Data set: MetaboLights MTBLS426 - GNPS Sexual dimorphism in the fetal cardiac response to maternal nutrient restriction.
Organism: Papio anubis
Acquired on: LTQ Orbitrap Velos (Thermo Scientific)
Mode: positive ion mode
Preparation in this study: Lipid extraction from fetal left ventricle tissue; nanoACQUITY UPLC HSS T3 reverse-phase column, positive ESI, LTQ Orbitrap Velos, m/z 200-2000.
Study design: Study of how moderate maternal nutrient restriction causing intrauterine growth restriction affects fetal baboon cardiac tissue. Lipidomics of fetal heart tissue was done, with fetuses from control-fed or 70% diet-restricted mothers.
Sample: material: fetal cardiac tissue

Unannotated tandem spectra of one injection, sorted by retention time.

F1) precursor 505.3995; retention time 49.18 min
139.0720 132
157.0825 109
165.0953 419
179.1798 111
184.1218 132
195.2485 94
205.0948 100
256.9122 116
267.7050 144
277.2580 217
319.3179 183
335.4106 172
384.8645 102
386.2690 202
403.7213 156
426.7285 113
431.5044 299
445.4830 967
446.5288 111
447.4687 295
449.4954 110
459.5601 526
475.5704 155
477.5066 95
488.6571 999
489.5717 344
496.3798 127
497.4330 212

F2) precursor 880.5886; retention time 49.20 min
184.0731 999
185.0771 141
186.0774 36
341.3046 103
564.4904 38
627.5396 112
770.7257 30
786.0061 36

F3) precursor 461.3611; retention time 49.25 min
85.0455 352
99.0517 387
113.0744 93
141.0886 737
148.9987 131
155.0997 605
289.1301 999
302.0919 48
303.1919 931
307.2015 260
321.2673 231
429.4602 169
443.5120 61

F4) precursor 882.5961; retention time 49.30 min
262.0480 48
628.5998 32
629.6401 118
652.6428 59
710.6897 104
784.7678 54
795.6048 38
823.6357 260
824.7419 999
864.7682 158

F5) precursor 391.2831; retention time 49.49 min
71.0161 105
113.0459 206
148.9418 999
166.9340 227
261.1508 89
279.1348 830

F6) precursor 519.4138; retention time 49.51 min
264.3282 33
273.1447 34
413.3764 30
429.1721 31
446.3002 35
447.5135 33
459.4232 58
461.4826 47
473.1824 36
475.4026 48
483.4604 36
501.4343 999
502.2230 175
504.0769 39
510.9298 44

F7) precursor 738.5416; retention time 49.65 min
183.9746 999
597.5582 307
679.5767 112

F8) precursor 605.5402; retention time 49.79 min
135.0049 139
149.0789 106
151.1122 82
161.1602 112
177.2110 115
191.1417 110
239.1607 309
240.2048 227
263.3206 142
265.1900 351
266.3148 236
267.3188 95
273.2973 122
274.3026 132
277.2816 88
291.2522 528
292.2706 524
293.2895 126
321.2907 104
330.3493 120
347.3424 563
348.3120 999
349.4194 431
530.6666 172
531.6744 271
548.7390 86
549.6096 136
587.6079 154

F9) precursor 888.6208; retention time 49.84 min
341.3719 64
342.3621 30
627.5703 146
628.6508 985
703.6689 494
705.6298 89
756.7288 158
757.6531 999
829.5982 54
830.7625 744
870.7657 104

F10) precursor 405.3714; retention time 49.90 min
123.0929 52
137.0495 115
139.0374 489
149.0722 46
151.1389 365
153.1693 54
165.1114 85
167.1327 120
179.1044 92
181.0915 325
195.1182 471
205.1696 43
209.1499 383
223.2361 263
233.2537 45
235.1529 39
237.1780 377
251.2007 318
265.2391 475
279.2415 531
291.3429 47
293.3651 393
307.3723 330
321.3907 349
335.3289 359
349.3666 528
369.4363 72
387.4327 999

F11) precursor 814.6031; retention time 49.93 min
91.0540 42
95.0852 53
105.0695 34
109.1009 38
119.0855 49
133.1012 34
184.0732 999
185.0765 38
203.1791 43
341.3050 164
342.3084 201
343.3113 100
603.5345 39
627.5343 37
628.5372 55
629.5415 277
673.5131 32
716.4609 82

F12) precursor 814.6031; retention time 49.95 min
627.6699 119
628.7310 217
629.6487 999
673.5985 99
756.6649 112

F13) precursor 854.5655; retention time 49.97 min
184.0089 999
670.6817 71
671.7047 157
793.9282 32
794.8195 294
795.6677 759
836.8492 31

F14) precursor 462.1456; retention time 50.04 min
149.0447 265
150.0432 65
167.0563 41
223.0644 42
225.0440 43
313.6924 36
325.9889 55
328.3116 32
341.0173 356
342.0179 999
359.0284 290
360.0289 967
430.0891 315

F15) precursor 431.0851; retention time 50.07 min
165.0639 50
166.0135 33
341.0354 148
342.0661 205
343.0342 999
359.1166 49
360.1113 51
361.0334 292

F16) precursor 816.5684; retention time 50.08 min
184.0848 179
503.5359 31
520.5173 243
528.5355 32
545.4603 38
546.4821 999
597.6871 30
603.6541 244
605.8052 45
628.7018 49
629.7272 356
630.7272 213
631.7958 693
673.9728 45
675.6112 64
718.7664 68
757.5994 230
758.8080 53
784.7899 321
798.6452 173
799.8427 41

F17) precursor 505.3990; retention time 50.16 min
127.1303 131
193.1779 132
242.2829 125
283.2258 126
297.2706 118
335.3137 346
340.1744 172
363.3076 323
365.4138 131
387.4643 287
389.3918 290
413.4484 150
417.4757 490
418.4395 128
429.3640 119
431.4640 226
433.8452 134
443.6913 126
445.4490 742
447.5021 999
448.3560 166
459.4811 724
463.3662 296
469.7576 336
473.5473 521
488.5692 818
497.2195 405
500.7818 176

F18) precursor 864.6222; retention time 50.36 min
183.9957 274
522.6548 43
524.5089 33
568.4382 40
653.7161 70
679.6708 999
681.6323 32
804.7478 84
805.6223 42
806.7701 618
832.8316 36
846.7733 185

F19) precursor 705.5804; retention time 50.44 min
124.9998 42
184.0732 999
185.0768 267
186.0776 114

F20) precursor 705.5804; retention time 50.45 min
184.0244 999
185.0030 220
186.0269 48
686.6981 117
687.7120 65

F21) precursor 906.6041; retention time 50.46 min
473.3537 124
478.5696 92
504.4874 179
524.4998 337
525.3063 207
602.7217 76
603.6434 122
627.7139 159
628.6758 155
645.6886 73
649.7606 85
650.4178 94
651.6448 756
705.7104 142
707.8424 107
764.8445 152
787.6047 91
788.9698 153
807.5345 105
828.6146 74
833.6287 79
846.7567 999
848.7865 212
865.7603 86
872.7744 77
874.9522 226
888.8813 150
889.7697 321

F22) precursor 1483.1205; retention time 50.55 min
703.6783 505
780.6239 905
794.6659 83
963.6884 999

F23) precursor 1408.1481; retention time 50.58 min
686.7166 33
703.7758 841
704.7106 999
705.6875 204
718.7458 41
886.8129 470
887.7794 708
888.7565 188

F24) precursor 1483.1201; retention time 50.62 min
703.6786 497
704.6708 405
705.7096 149
780.7029 377
781.6868 664
782.6674 910
794.7513 38
795.6691 64
796.7094 77
963.7222 315
964.7396 731
965.7146 999

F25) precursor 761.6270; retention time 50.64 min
183.9356 999
185.0217 141
186.0909 92
187.1110 31
476.5616 39
478.3868 59
496.4396 41
497.4119 43
502.5727 44
520.6360 31
523.7001 61
526.4440 45
576.6709 64
619.6213 83
620.6190 155
621.7439 129
703.6981 120
708.4796 49
743.8038 185
761.6208 84

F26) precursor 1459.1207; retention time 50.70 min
703.6689 338
704.6594 542
705.6299 271
718.7580 38
756.6368 454
757.6665 881
758.6495 505
770.6784 47
771.7697 99
772.7560 43
939.7050 440
940.7174 999
941.7147 746
1402.1420 33

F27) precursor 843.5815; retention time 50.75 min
183.9699 646
311.2562 200
454.2776 129
546.5139 431
547.5498 350
573.5797 210
583.6165 221
587.6198 154
600.5151 114
630.7237 157
653.7689 275
655.9186 139
656.6760 235
657.7028 107
658.7338 999
659.4388 132
661.5219 224
703.7811 163
745.6544 175
756.5898 106
766.9107 479
783.8477 175
784.6782 359
785.6893 437
808.7471 305
824.9250 140
825.8175 390
826.4864 177

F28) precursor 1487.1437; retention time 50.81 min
703.6951 338
704.7104 474
705.6927 229
782.6843 512
783.7026 927
784.6975 485
796.6152 52
797.6982 98
798.6864 40
965.7540 448
966.7719 999
967.7483 664

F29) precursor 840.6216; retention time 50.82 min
184.0089 57
653.7526 108
654.7339 183
655.7095 999
782.7297 49

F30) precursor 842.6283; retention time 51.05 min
184.0507 378
185.0992 71
385.3907 56
545.3486 31
546.5186 360
554.5912 33
572.4921 909
623.6342 191
629.5535 35
654.7325 51
655.7468 259
656.9206 71
657.7468 510
659.7047 62
701.7805 39
783.6268 203
784.7565 999
810.8176 300
824.8615 115

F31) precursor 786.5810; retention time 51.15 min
120.9661 40
124.9998 77
184.0732 999
185.0768 347
186.0776 310
187.0811 59
195.0028 63

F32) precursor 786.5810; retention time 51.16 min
184.0438 999
185.0373 348
186.0292 286
187.0411 60
194.9598 65
591.6772 37
592.7088 45
613.6340 40
614.6683 55
645.6250 637
663.7340 36
743.6309 515

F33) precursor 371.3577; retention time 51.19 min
135.0435 372
136.0090 278
147.0508 291
148.0589 297
149.0719 320
161.0602 323
162.0961 437
176.1195 344
189.1929 324
190.1365 347
203.1725 308
204.1693 404
215.1801 281
216.1575 394
220.2301 283
230.2304 331
234.2181 469
243.2263 391
244.2349 999
245.1936 587
258.2400 612
259.2776 570
260.2525 601
261.3192 341
274.2682 391
288.3102 583
289.3123 515
362.4219 437

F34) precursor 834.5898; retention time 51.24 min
183.9787 999
184.9830 220
186.0379 84
207.9117 90
627.6021 99
649.5982 431
736.7131 49
747.5782 164

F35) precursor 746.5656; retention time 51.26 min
184.0078 999
184.9844 255
186.0064 65
621.6766 67
622.5726 263
728.5368 30

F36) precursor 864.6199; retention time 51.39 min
184.0303 36
502.4326 347
568.4954 30
584.5590 102
599.7210 40
653.7324 54
679.6882 999
681.6885 33
804.7357 285
805.6888 60
806.7143 310
846.6799 79

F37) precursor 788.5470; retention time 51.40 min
184.0451 105
603.6917 999
647.6689 245

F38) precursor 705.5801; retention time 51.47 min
184.0732 999
185.0769 258
186.0776 105

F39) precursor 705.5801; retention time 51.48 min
184.0449 999
185.0368 320
186.0710 129
687.6962 178

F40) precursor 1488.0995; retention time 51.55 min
706.6871 857
707.6886 578
720.7037 120
721.7361 98
744.7167 191
745.6935 154
758.7163 37
782.7260 999
783.7303 848
796.7043 118
797.7010 118
889.7445 44
890.8351 41
965.7909 43
966.8353 54
1430.2234 87

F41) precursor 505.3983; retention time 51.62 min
149.1326 77
184.1476 206
185.0980 100
193.1605 56
256.2662 62
266.3193 196
272.3297 39
280.2885 75
283.2270 66
311.2766 49
345.3219 47
349.3358 66
380.2207 40
381.4147 58
417.3936 41
418.6590 67
427.7815 101
431.5276 89
441.5244 118
447.3951 167
459.4944 90
460.4951 101
463.3411 143
469.6588 105
486.6924 277
487.5624 999
488.4728 212
497.0091 67

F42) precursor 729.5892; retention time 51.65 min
184.0299 999
546.5547 37
669.6018 174
670.5768 211
711.7056 140

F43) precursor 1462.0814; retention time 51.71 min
706.6576 928
707.6693 741
720.6801 101
721.6858 103
756.0747 52
756.7033 967
757.6697 999
770.7170 114
771.7008 138
889.6219 43
890.7313 41
939.6553 45
940.7209 61
1404.1552 97

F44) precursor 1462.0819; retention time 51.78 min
706.6666 835
720.7039 110
756.6767 999
770.7066 129
889.6799 44
939.7307 55
1403.1653 47

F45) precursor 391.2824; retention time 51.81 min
71.0020 114
113.0562 188
148.9612 999
166.9650 210
261.0407 110
279.1606 799
373.4625 39
382.8709 46

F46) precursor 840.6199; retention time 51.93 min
653.7371 101
654.8171 150
655.7072 999

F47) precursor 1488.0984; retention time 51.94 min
706.6186 739
720.6421 112
782.0492 60
782.6986 999
796.6774 132
889.6389 42
965.6859 54
1429.1033 56

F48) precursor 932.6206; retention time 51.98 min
572.3798 45
590.5516 33
611.7322 200
627.8137 32
628.7959 156
629.6730 120
655.6626 89
731.8784 30
747.7320 32
749.6519 30
759.3202 51
770.5615 51
782.3561 42
814.6736 111
815.8317 159
849.8049 50
850.8376 143
872.7401 62
874.0587 126
874.7029 999
875.6924 59
900.6871 59
914.7880 340

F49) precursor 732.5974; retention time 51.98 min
124.9997 32
184.0733 999
185.0769 150
186.0777 107

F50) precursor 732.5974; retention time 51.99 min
184.0144 999
184.9898 245
186.0051 175
714.7007 126

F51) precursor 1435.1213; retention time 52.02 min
706.6132 817
720.6243 83
729.6895 625
743.7574 35
889.6676 999
